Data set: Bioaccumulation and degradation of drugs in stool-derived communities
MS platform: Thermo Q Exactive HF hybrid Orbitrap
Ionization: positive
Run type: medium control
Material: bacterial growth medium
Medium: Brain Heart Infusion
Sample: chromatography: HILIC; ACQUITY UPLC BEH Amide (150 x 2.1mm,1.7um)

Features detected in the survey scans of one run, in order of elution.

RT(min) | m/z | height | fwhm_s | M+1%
3.08 | 325.161 | 2.2e5 | 2 | -
3.08 | 294.975 | 2.2e5 | 3 | -
3.09 | 110.009 | 1.8e6 | 3 | 3
3.09 | 128.019 | 1.8e6 | 3 | 10
3.09 | 144.982 | 1.1e6 | 44 | -
3.09 | 169.046 | 9.7e5 | 3 | 11
3.09 | 152.036 | 9.5e5 | 3 | 11
3.09 | 146.980 | 5.0e5 | 44 | -
3.09 | 111.010 | 2.1e5 | 3 | -
3.09 | 169.061 | 2.3e6 | 9 | -
3.09 | 214.101 | 2.2e5 | 6 | -
3.10 | 104.071 | 5.1e5 | 9 | -
3.11 | 61.040 | 2.4e6 | 19 | -
3.12 | 487.213 | 2.5e5 | 2 | -
3.12 | 318.130 | 2.5e5 | 4 | -
3.12 | 308.915 | 2.2e5 | 3 | -
3.13 | 234.947 | 5.6e5 | 6 | -
3.14 | 291.897 | 2.0e5 | 4 | -
3.15 | 334.872 | 1.7e5 | 6 | -
3.16 | 141.959 | 2.3e6 | 3 | -
3.19 | 113.964 | 7.4e5 | 5 | -
3.19 | 291.907 | 1.8e5 | 17 | -
3.19 | 61.040 | 2.5e6 | 3 | -
3.21 | 118.065 | 1.6e6 | 7 | -
3.21 | 185.023 | 1.7e5 | 13 | -
3.22 | 143.997 | 3.5e5 | 12 | -
3.24 | 167.013 | 1.1e6 | 12 | 6
3.24 | 90.092 | 1.2e6 | 6 | -
3.24 | 214.101 | 2.6e5 | 16 | -
3.25 | 125.986 | 1.3e6 | 13 | -
3.25 | 107.071 | 1.2e6 | 42 | -
3.25 | 84.960 | 3.3e5 | 13 | -
3.28 | 271.917 | 2.8e5 | 15 | -
3.29 | 97.969 | 3.7e5 | 36 | -
3.29 | 214.032 | 1.9e5 | 8 | -
3.30 | 124.097 | 3.0e5 | 33 | -
3.30 | 159.969 | 1.1e6 | 27 | -
3.30 | 287.889 | 3.9e5 | 29 | -
3.30 | 305.899 | 2.1e5 | 25 | -
3.31 | 113.964 | 9.1e5 | 7 | -
